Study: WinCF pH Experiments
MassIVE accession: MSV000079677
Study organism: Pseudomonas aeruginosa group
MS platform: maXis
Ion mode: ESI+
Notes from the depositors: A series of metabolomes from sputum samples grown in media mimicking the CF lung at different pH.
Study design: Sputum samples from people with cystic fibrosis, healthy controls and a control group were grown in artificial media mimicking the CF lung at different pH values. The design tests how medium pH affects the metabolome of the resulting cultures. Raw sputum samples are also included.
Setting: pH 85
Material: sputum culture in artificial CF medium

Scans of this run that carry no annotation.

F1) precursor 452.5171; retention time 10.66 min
<mass_to_charge>452.5168 450.4999 446.7938 441.9624 436.4916 396.3864 395.3818 375.3268 369.3930 331.2969 299.2113 279.2588 270.3065 265.8445 259.2804 256.2970 254.2827 247.2071 243.1733 242.2820 230.2462 228.2629 227.2560 226.2514 212.2305 209.1203 198.2195 161.1347 147.1118 127.1466 124.0834 113.0903 111.0952 107.0864 105.0353 95.0888</mass_to_charge>
<h>999 61 29 21 38 21 24 21 24 19 19 26 28 21 20 22 61 25 23 36 43 40 29 67 28 22 28 28 22 23 19 27 20 19 27 29</h>

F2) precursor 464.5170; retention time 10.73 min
<mass_to_charge>464.5166 462.5007 462.2916 461.2964 444.3647 443.3325 438.3013 419.2818 412.4127 363.8213 356.9272 347.2596 345.2659 334.3033 327.1962 325.1463 316.8945 315.1595 309.2869 307.2104 289.1915 256.2965 256.2615 249.1864 243.0712 240.2346 237.1819 213.1235 209.1147 208.0898 199.0882 191.0239 137.1277 136.0730 109.0973 97.1016</mass_to_charge>
<h>999 123 83 104 93 99 83 79 95 109 92 125 97 79 99 92 85 88 115 102 86 83 150 90 106 111 90 118 90 85 85 123 104 92 104 99</h>

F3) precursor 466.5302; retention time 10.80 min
<mass_to_charge>466.5339 464.5192 464.4313 464.3113 450.5091 450.4699 446.4246 431.2389 424.4557 423.5175 418.2849 410.4156 409.4038 354.3259 354.2473 331.2539 321.2478 298.3115 268.3072 258.2805 256.2616 244.2646 240.2607 226.2475 223.1992 221.1578 214.2514 197.1884 196.1626 193.1563 175.0351 165.1717 165.1232 137.1348 125.0819 110.0732</mass_to_charge>
<h>290 999 92 114 102 98 108 110 322 108 90 118 118 88 110 114 94 120 92 147 188 118 147 126 98 102 273 122 88 92 139 147 90 179 90 96</h>

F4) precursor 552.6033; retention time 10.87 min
<mass_to_charge>550.6261 532.5403 515.3351 494.5261 482.5231 466.4556 464.5190 436.4850 411.3868 338.4012 311.2920 298.3075 286.3087 284.3210 284.2943 283.3147 282.3151 270.2771 268.3044 268.2552 266.2881 258.2863 256.2659 255.2922 254.2817 250.2578 240.2785 226.2529 200.1612 195.1172 173.0527 169.8514 169.1475 165.1284 125.1309 112.1244</mass_to_charge>
<h>952 207 126 185 169 124 229 205 118 124 179 140 130 128 116 360 731 333 146 116 124 140 229 235 999 128 142 138 130 122 132 124 124 130 144 124</h>

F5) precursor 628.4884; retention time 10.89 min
<mass_to_charge>628.4867 626.6617 626.5745 626.3786 562.5101 561.5042 560.5029 556.4805 535.5427 511.1837 496.5311 492.6013 458.4115 416.4221 408.2405 357.2998 347.2603 343.2308 341.2924 313.2717 311.2974 311.2553 297.2212 284.2946 245.2241 243.1553 221.1433 212.2426 172.0842 165.1081 161.1704 135.1150 135.0549 125.0888 107.0836 96.0821</mass_to_charge>
<h>96 147 117 111 123 334 999 108 110 87 86 89 96 87 87 122 101 91 87 206 87 98 87 93 153 87 96 93 94 87 98 106 96 89 99 93</h>

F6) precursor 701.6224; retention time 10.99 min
<mass_to_charge>701.6193 686.6476 685.6412 607.5801 565.6827 565.4700 562.6878 561.7047 462.4118 429.3994 365.3734 364.3775 355.1757 341.3960 340.3989 339.8702 339.3935 339.3463 312.3541 310.2215 207.1938 184.1289 173.1814 163.1842 163.0471 161.1841 155.0547 135.1630 125.0379</mass_to_charge>
<h>356 70 305 46 46 51 44 81 59 57 46 138 57 47 145 50 276 69 42 49 59 999 48 65 58 44 69 46 43</h>

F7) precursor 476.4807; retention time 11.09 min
<mass_to_charge>476.4811 474.5049 474.4908 474.4775 474.4305 473.4826 433.3045 430.3758 419.1917 400.2262 383.3948 378.4329 360.2995 352.2442 350.3515 340.8511 337.1400 317.2693 316.1373 302.1443 288.1947 270.3161 258.0781 256.2707 254.2350 240.2712 149.1341 147.1165 146.0961 145.0504 133.0889 125.0928 124.0855 123.0911 121.1012 109.0971</mass_to_charge>
<h>999 135 102 57 65 70 55 55 57 60 78 87 63 82 71 57 52 78 71 55 63 64 72 83 61 76 72 59 53 82 67 81 71 67 67 75</h>

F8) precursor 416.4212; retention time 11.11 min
<mass_to_charge>416.4221 414.3019 413.4527 408.1106 397.4236 378.1430 376.1896 373.2998 373.2652 321.2329 317.9069 317.2586 296.0049 288.2690 268.2969 256.2071 254.9899 250.1220 223.0592 217.9851 204.1854 203.1414 171.0889 164.0417 163.1493 148.0873 144.9283 138.1045 131.0991 125.0572 124.0501 115.0731 95.0829</mass_to_charge>
<h>999 68 38 57 48 69 46 68 65 93 63 76 62 66 87 51 97 57 63 63 60 79 56 87 63 82 94 44 79 95 91 104 79</h>

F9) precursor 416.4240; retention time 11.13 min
<mass_to_charge>416.4215 391.3452 386.8282 383.8744 371.2333 368.3282 366.4080 355.7379 344.9596 327.2179 327.1819 323.2031 319.1562 315.3008 313.1971 306.2775 283.1290 261.2561 257.8040 222.1432 201.1156 162.9947 126.0687 106.0687</mass_to_charge>
<h>999 66 53 28 37 41 40 34 84 46 29 58 48 50 43 34 48 55 61 78 78 68 54 48</h>

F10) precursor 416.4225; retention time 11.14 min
<mass_to_charge>416.4248 414.3714 414.2217 413.3039 406.1340 375.2886 374.2727 374.1920 373.3926 371.2983 371.2294 369.2617 368.2633 353.3873 351.7600 347.1486 343.2928 307.1234 303.2792 302.9262 297.1659 294.9871 269.1250 262.2530 218.1293 201.1099 189.1686 189.0100 183.1668 163.1064 155.0889 151.1218 139.1134 125.0952 124.1167 105.0700</mass_to_charge>
<h>999 83 68 68 85 54 41 70 126 50 88 92 79 70 65 68 56 121 58 110 85 119 88 54 106 113 74 56 88 90 121 74 58 43 92 101</h>

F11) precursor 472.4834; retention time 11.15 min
<mass_to_charge>472.4851 470.5125 470.3786 469.5483 469.5082 453.3686 451.5167 427.3838 403.8458 403.2708 360.3529 346.3417 333.2684 301.1609 297.7247 288.2796 268.2908 265.2488 261.1950 259.2006 258.2797 251.1641 219.0580 207.1218 199.0938 189.1615 185.1548 170.0897 161.1348 151.1438 149.0956 121.0971 119.0844 107.0845 97.0801 62.9469</mass_to_charge>
<h>999 173 480 152 144 101 125 114 127 110 82 110 82 137 135 114 93 91 110 112 87 118 154 135 103 120 131 87 112 95 97 99 103 108 150 97</h>

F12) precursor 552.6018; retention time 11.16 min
<mass_to_charge>552.6049 550.6259 550.5856 550.5362 549.5790 534.5507 533.5497 532.5384 511.5623 506.5745 492.5495 465.5221 464.5106 312.2902 311.2922 298.3046 289.2956 284.3114 283.3183 283.2634 282.3145 270.3117 270.2745 269.3119 268.2981 264.2596 256.2624 255.2872 254.2813 229.2316 228.2367 227.2556 226.2473 184.2170 175.1424 133.0934</mass_to_charge>
<h>422 530 388 139 205 186 149 167 142 132 210 135 283 358 321 243 134 181 441 268 999 163 306 141 181 167 182 165 832 120 118 153 273 118 170 127</h>

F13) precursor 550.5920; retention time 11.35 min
<mass_to_charge>550.5912 534.5773 534.5472 533.5494 532.6385 532.5393 520.5844 512.5724 511.5650 510.5537 492.5458 484.8881 464.5193 311.2856 310.3425 284.3008 283.3212 282.3126 282.2793 282.1965 270.3126 270.2781 268.2928 265.2707 264.3107 264.2669 256.3093 256.2620 255.2872 254.2837 252.2689 250.2616 226.2552 226.2205 150.0461 63.0652</mass_to_charge>
<h>356 69 53 70 49 148 73 49 63 143 60 55 132 55 75 66 68 353 242 65 58 169 86 194 61 999 54 82 134 203 172 47 77 62 47 50</h>

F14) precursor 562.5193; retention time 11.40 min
<mass_to_charge>562.5187 560.6031 560.4984 560.4253 560.3810 559.5735 557.5754 519.3703 492.7616 482.5297 475.3043 394.1966 369.3454 323.3261 321.1709 314.2901 297.1638 296.3249 288.2675 285.2993 284.2948 282.3148 281.2403 258.2778 251.0141 242.2518 213.1275 212.2404 192.1061 177.0192 167.1429 159.0982 133.0990 125.0669 106.0733 98.0741</mass_to_charge>
<h>999 171 178 114 112 123 121 134 112 162 130 171 121 116 146 127 118 134 123 134 683 143 118 118 127 141 118 118 127 157 121 114 121 125 141 155</h>

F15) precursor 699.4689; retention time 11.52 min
<mass_to_charge>697.5762 696.8466 695.6403 664.5855 643.5096 642.5598 561.5041 531.4697 467.5372 422.3200 420.2637 375.2928 369.3516 364.2807 364.2534 340.2931 339.2870 325.3151 313.2698 311.2830 265.2581 261.2659 237.2158 233.2707 212.1758 208.1301 204.1489 195.1089 184.0738 177.1586 156.1553 148.0829 121.0949 107.9688 107.0846 98.9892</mass_to_charge>
<h>94 103 114 108 114 97 130 101 147 125 92 103 173 127 178 176 999 114 108 105 116 119 110 94 116 138 97 116 575 97 125 108 110 147 92 116</h>

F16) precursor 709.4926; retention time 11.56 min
<mass_to_charge>649.7999 643.5089 642.5200 641.6365 641.5085 576.5512 569.4473 512.5795 510.5665 500.2961 482.5347 480.4974 467.5361 466.5395 464.2795 452.4743 393.1388 383.3707 372.2820 358.2454 338.3376 327.2202 325.2111 311.3378 283.3052 283.2516 282.3071 266.2718 264.2613 186.1481 185.1703 184.0706 163.0982 153.1266 131.0692 118.0860</mass_to_charge>
<h>134 168 446 132 999 129 129 160 163 129 127 144 249 520 139 117 149 156 137 132 127 134 216 144 158 225 156 132 120 144 139 338 132 163 125 172</h>

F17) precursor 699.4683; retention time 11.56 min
<mass_to_charge>689.4593 662.5907 561.5096 509.5822 474.4166 469.4550 467.5232 447.3263 370.4012 367.3280 341.3166 340.3185 340.2867 339.2833 333.1801 311.2922 305.2961 297.2778 279.2714 278.2753 258.2213 251.1348 237.2148 235.1771 205.0437 185.0784 184.0699 179.1838 174.1546 141.1647 137.1389 135.1195 133.1047 132.1047 109.1031 106.9525</mass_to_charge>
<h>129 124 211 124 131 115 141 115 143 141 127 162 129 807 117 129 113 110 110 113 206 122 124 113 136 141 999 176 117 174 124 171 155 127 127 136</h>

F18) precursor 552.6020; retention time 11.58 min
<mass_to_charge>552.5989 550.5848 550.5028 534.5505 532.5366 521.5823 511.5573 510.5508 492.5450 465.5144 464.5146 312.2968 311.2921 298.3096 296.3304 288.2856 286.3137 284.2907 283.3131 283.2607 282.3132 282.2757 271.2821 270.2787 268.2969 265.2664 264.3008 264.2640 259.7498 256.2615 255.2854 254.2818 252.2677 240.2661 226.2491 56.9541</mass_to_charge>
<h>417 639 205 220 238 149 285 267 206 178 250 236 622 226 164 131 161 171 256 285 999 168 132 783 268 156 129 749 132 241 174 947 124 243 288 131</h>

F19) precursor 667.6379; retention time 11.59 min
<mass_to_charge>665.6202 664.6000 652.6138 650.6364 648.6361 631.6215 630.6165 629.5837 618.5995 550.6351 538.5836 522.6815 511.5701 510.5561 494.5451 466.5537 466.5283 384.3779 383.3115 313.2832 311.2929 310.2683 309.2747 282.2747 281.2486 273.2347 265.2671 264.2664 264.1735 253.2663 252.2644 177.1099 144.0747 121.1007 109.0987 100.0772</mass_to_charge>
<h>66 71 51 72 94 69 137 52 85 63 65 58 57 91 55 51 110 94 50 56 52 57 80 241 56 58 279 999 71 69 355 59 59 72 53 52</h>

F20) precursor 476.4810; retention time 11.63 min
<mass_to_charge>476.4844 474.4959 474.4049 473.5017 457.4702 456.2848 440.4551 429.3294 403.2066 384.3532 333.2971 333.2064 328.1603 295.0961 284.3240 284.2972 260.2030 252.2424 251.1261 245.1394 243.0617 240.0712 228.2849 189.1110 182.0331 181.9875 169.0102 165.1128 151.1485 147.0516 124.0866 107.0885</mass_to_charge>
<h>999 199 82 160 78 49 120 91 56 60 65 74 94 78 69 102 69 58 132 71 56 67 78 65 82 89 60 100 72 78 112 89</h>

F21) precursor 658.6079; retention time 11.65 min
<mass_to_charge>658.6029 656.6146 642.6415 638.6021 616.4395 603.5134 590.4781 589.4619 521.4718 466.5343 458.3723 455.7927 407.2443 393.2979 378.3832 377.2744 371.3557 370.3758 370.3413 367.3065 363.3173 347.2189 341.3023 319.2166 316.3110 315.1666 315.0572 313.2463 306.3157 301.1505 284.2805 264.2669 224.8950 218.0706 173.0735 124.0851</mass_to_charge>
<h>999 111 102 115 118 98 87 87 89 229 91 118 141 102 185 115 85 148 122 91 139 113 111 100 102 115 89 94 94 96 102 96 111 100 96 102</h>

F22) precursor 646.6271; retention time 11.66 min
<mass_to_charge>646.6248 645.1035 644.5262 643.5746 643.5258 580.5839 520.5851 517.4442 482.9947 466.5374 454.5078 399.2730 368.2671 348.3013 346.2565 346.0161 323.1994 300.3508 286.2985 284.3041 282.3143 282.2697 279.2245 268.2973 264.2634 253.2633 248.2429 247.2386 166.0952 165.0874 151.1095 149.0227 144.1018 121.0642 113.1305 108.0865</mass_to_charge>
<h>999 79 80 77 127 77 128 90 80 237 96 76 135 91 77 93 88 85 94 76 94 105 105 74 114 94 77 73 111 74 94 94 105 87 82 108</h>

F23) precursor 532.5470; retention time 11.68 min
<mass_to_charge>532.5468 530.5574 530.5413 530.5310 529.5567 529.5038 523.5821 517.4778 516.5242 514.2858 503.4570 483.1537 478.1335 460.2229 411.4122 409.4390 404.6626 373.1251 370.3886 330.2825 320.3339 320.2307 319.2284 317.3205 286.3130 282.2810 271.2432 268.2937 266.2607 258.3159 238.1328 225.1523 195.0984 167.0681 149.0961 145.1182</mass_to_charge>
<h>999 225 124 156 68 68 70 79 101 70 79 119 68 74 73 70 68 74 107 101 73 88 88 68 67 85 85 76 96 99 79 88 71 88 77 84</h>

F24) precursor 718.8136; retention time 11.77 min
<mass_to_charge>718.8106 716.7972 716.6289 715.7593 710.8115 673.5997 658.6293 619.5389 579.4552 577.5594 577.5210 576.5056 576.3539 575.5735 575.4998 524.6141 515.4622 510.5515 467.5328 466.5342 454.3010 452.4768 438.2980 379.2467 338.2919 308.2885 282.3106 265.1036 213.1036 213.0717 186.0786 184.0720 182.0175 166.0981 133.0825 111.1123</mass_to_charge>
<h>999 166 113 86 97 86 105 100 98 164 141 113 91 105 630 89 91 214 128 394 91 86 86 94 89 89 92 114 91 91 89 436 108 84 178 92</h>

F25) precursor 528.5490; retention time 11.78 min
<mass_to_charge>528.5521 526.5875 526.5294 525.6710 525.5854 525.2335 509.1230 507.5620 466.5454 453.4957 349.3601 348.3539 286.3104 284.3248 283.3184 282.3196 271.1478 268.3014 262.2599 258.2739 256.2919 254.2880 247.2078 237.0110 199.2204 185.1308 183.1752 173.1398 163.1270 161.1275 124.0926 123.1202 119.0911 116.0607 107.0867 105.0700</mass_to_charge>
<h>854 423 535 167 999 143 119 132 245 137 111 150 128 119 163 234 111 137 167 132 134 182 111 158 111 117 121 134 160 126 128 115 117 178 139 139</h>

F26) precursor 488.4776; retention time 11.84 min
<mass_to_charge>488.4765 486.4679 486.3627 469.4637 445.2478 444.2626 402.4076 388.3922 379.3763 376.3509 369.3691 360.3629 353.2067 346.1555 339.3255 336.3333 335.3424 321.3392 321.1753 278.2856 243.2812 240.2831 236.1964 232.2054 230.2467 216.9295 177.1579 150.0942 135.1143 133.0967 131.0829 123.1262 122.0873 121.0791 118.0861 69.9320</mass_to_charge>
<h>999 490 470 470 578 529 470 598 460 646 656 646 617 754 480 460 588 715 470 519 607 666 509 607 470 529 480 598 568 548 578 685 568 490 568 627</h>

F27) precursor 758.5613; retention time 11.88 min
<mass_to_charge>758.5608 756.7255 756.6212 755.4329 690.6301 689.6180 688.6330 688.4565 652.6091 601.5245 546.5523 481.5532 474.4938 468.5357 467.5354 466.5285 452.4821 403.2328 380.3597 359.0203 351.2476 332.2477 309.2749 308.2166 305.2252 299.2892 279.2244 264.2706 239.2055 211.0960 186.0800 185.0765 184.0720 179.1394 161.1264 157.0449</mass_to_charge>
<h>85 81 100 77 58 73 100 61 53 63 63 58 62 53 160 237 84 59 63 53 60 59 118 65 60 52 70 78 51 58 108 73 999 58 69 78</h>

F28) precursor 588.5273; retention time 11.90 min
<mass_to_charge>588.5302 586.5645 586.5297 585.5956 585.5170 572.5781 550.8188 545.3554 544.5295 510.5501 489.6609 467.2253 464.5285 463.2398 459.3298 453.5155 436.4296 402.2206 375.3261 373.3763 350.2508 340.2382 315.1940 303.1953 291.1920 270.2733 264.2034 235.1438 209.9659 205.1748 176.0855 164.0059 140.1441 139.0927 124.0854 123.0800</mass_to_charge>
<h>999 165 183 213 112 97 103 108 128 95 110 114 134 110 117 103 90 97 99 132 108 101 244 108 143 134 147 150 108 110 147 134 139 106 156 106</h>

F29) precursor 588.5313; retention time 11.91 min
<mass_to_charge>588.5312 586.5942 585.6107 583.0956 571.5424 570.5164 567.5717 561.5405 544.5302 541.4962 539.2921 530.4655 526.5399 467.5501 466.5332 453.4681 418.3539 404.3448 317.2375 311.2438 308.3015 307.2972 307.1195 301.1295 288.2387 288.2016 286.3162 284.3004 282.3089 278.2365 273.2162 239.0804 220.1859 200.8447 136.9647</mass_to_charge>
<h>999 118 50 53 42 55 46 64 50 67 41 55 57 55 61 39 46 44 46 48 38 54 51 44 46 97 79 53 64 46 39 51 49 38 39</h>

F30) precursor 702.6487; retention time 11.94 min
<mass_to_charge>700.7172 699.8410 699.7695 561.6091 379.2423 365.3163 364.3211 341.3565 340.3446 339.3407 334.3220 333.2615 328.2866 313.3519 279.3197 265.2994 258.0862 251.3130 187.1306 185.1318 185.1021 184.1002 179.2051 167.1677 166.1233 163.9577 153.1483 149.1524 137.1255 127.1662 124.1070 121.1178 116.8592 108.9335 104.1204 95.0996</mass_to_charge>
<h>58 54 55 93 60 58 123 68 172 735 70 67 55 72 87 120 63 63 77 55 96 999 54 54 54 79 66 68 64 65 54 59 77 59 66 60</h>

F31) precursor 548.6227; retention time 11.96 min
<mass_to_charge>546.6749 546.5970 545.6594 531.6151 514.5614 510.6239 508.6507 501.3001 500.3303 468.4310 460.4497 406.0842 379.2927 310.3651 292.3397 284.3368 283.3235 282.3151 280.3361 280.2928 271.1889 267.3073 265.3127 265.2053 264.3091 256.3038 254.3220 252.3062 239.1666 238.2851 236.2855 156.1767 149.1549 124.1004 117.0785 111.1313</mass_to_charge>
<h>137 112 330 87 87 91 118 100 114 107 87 103 103 96 132 180 94 406 116 118 91 91 230 96 999 246 290 246 102 105 87 151 102 110 85 107</h>

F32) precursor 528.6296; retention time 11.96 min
<mass_to_charge>528.6328 526.6585 526.6170 526.3115 525.7675 525.6622 525.3588 508.6083 508.5500 507.6135 488.5459 486.1717 483.4841 449.6617 428.4858 377.3208 338.3981 333.3595 301.1485 280.1697 272.3416 270.3144 268.3339 268.3093 264.3093 263.2729 257.3044 217.1715 180.1084 149.1549 145.1256 121.1244 119.1026 110.1130 107.1009 103.0562</mass_to_charge>
<h>999 328 127 144 96 487 111 127 109 105 92 90 102 92 105 117 109 94 109 94 180 107 128 104 198 92 98 94 111 94 90 144 90 100 102 117</h>

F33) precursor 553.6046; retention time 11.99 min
<mass_to_charge>553.6037 551.6232 551.6011 551.5905 551.2986 550.6219 550.5807 537.5807 535.6409 534.5566 533.5357 510.5559 509.5455 506.5589 499.4427 492.5553 464.5118 377.3463 310.3349 298.3094 297.2366 286.3083 283.3187 282.3131 270.3097 270.2747 268.2967 264.2644 256.2626 255.2857 254.2832 252.7976 228.2258 227.2553 226.2497 178.1275</mass_to_charge>
<h>188 566 263 293 157 377 195 166 155 205 154 198 123 152 123 254 172 120 123 129 154 136 406 992 223 186 161 139 198 336 999 145 172 139 179 116</h>

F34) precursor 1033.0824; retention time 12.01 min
<mass_to_charge>523.5957 522.5945 468.5453 467.5372 466.5333</mass_to_charge>
<h>61 140 57 387 999</h>

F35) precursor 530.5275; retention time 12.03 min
<mass_to_charge>530.5253 528.5531 528.4241 527.5910 527.4421 526.5523 511.9988 509.5594 500.6960 487.4105 486.4455 481.3906 475.4211 468.5462 438.0204 437.1140 421.5173 411.3360 402.3869 390.4115 336.3306 333.1429 331.1866 324.3240 319.1292 296.2564 291.2280 264.2647 221.0050 209.1128 195.0625 165.1673 152.0794 132.1558 124.0871 123.1161</mass_to_charge>
<h>196 999 113 125 91 129 154 142 125 162 89 136 107 93 136 107 96 136 91 105 156 118 109 93 89 140 140 127 98 131 100 102 134 167 145 111</h>

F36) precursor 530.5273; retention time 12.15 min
<mass_to_charge>530.5288 528.5510 528.3682 527.4867 524.9286 522.6267 483.4197 469.2597 433.3228 427.9604 411.3875 403.3077 371.2341 338.8553 329.1700 322.3432 293.2613 287.2720 287.1373 277.2106 269.0735 267.2636 264.2726 248.1997 217.0830 203.1423 193.0048 186.9882 179.1169 173.7860 165.0980 151.1050 135.0019 133.0895 112.0572 110.0735</mass_to_charge>
<h>999 444 95 96 71 86 61 83 83 100 84 64 61 79 95 84 103 64 66 84 101 61 71 113 98 73 79 93 133 78 69 93 100 111 108 78</h>

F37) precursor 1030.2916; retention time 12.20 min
<mass_to_charge>524.6678 523.6810 522.6759</mass_to_charge>
<h>102 390 999</h>

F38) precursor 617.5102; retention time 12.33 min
<mass_to_charge>617.5115 615.6830 614.6062 599.5908 595.7599 576.5204 558.3854 543.8080 508.5446 493.3025 441.3449 418.2612 397.3889 392.2897 364.3413 339.2940 325.3152 316.2794 312.3290 309.2706 291.2298 284.3048 279.8608 256.2619 242.2509 236.2310 229.1541 216.9245 161.1375 152.1546 112.0886 111.1122 111.0927 111.0682 110.0718 109.0790</mass_to_charge>
<h>999 91 71 59 68 76 63 56 57 57 62 64 56 61 59 76 65 58 55 57 73 72 63 62 58 58 64 70 57 82 62 63 170 77 56 56</h>

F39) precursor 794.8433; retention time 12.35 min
<mass_to_charge>794.8370 772.7230 748.6670 666.5117 608.4493 577.5356 538.5901 525.5822 524.6099 523.6039 522.5977 510.5573 509.5445 508.5409 508.3676 504.5830 482.5525 482.3866 480.5329 351.2448 341.2987 331.1192 324.2001 311.2926 291.1921 290.1551 286.2373 284.2934 265.1543 251.7403 249.1796 203.0932 184.0705 177.1131 124.9927 117.0646</mass_to_charge>
<h>154 86 100 87 97 91 102 78 91 98 165 272 400 999 76 91 75 84 78 84 84 79 76 83 75 83 73 73 78 95 84 105 97 95 76 118</h>

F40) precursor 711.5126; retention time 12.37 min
<mass_to_charge>709.6364 709.6002 709.3259 708.7385 708.6471 656.7414 645.5264 644.5283 644.0226 643.5229 621.6562 615.3730 612.1721 604.5335 571.4757 508.5428 499.3817 493.5442 481.2394 467.0945 372.2214 357.2836 339.2805 338.3346 327.2317 285.2396 265.2419 245.2094 244.1319 207.1214 204.1513 204.1024 164.0060 133.0844 120.9678 118.0880</mass_to_charge>
<h>227 75 74 84 207 75 100 494 87 999 82 104 97 80 77 95 95 85 99 80 95 109 74 100 80 92 74 122 110 97 114 97 94 85 112 254</h>
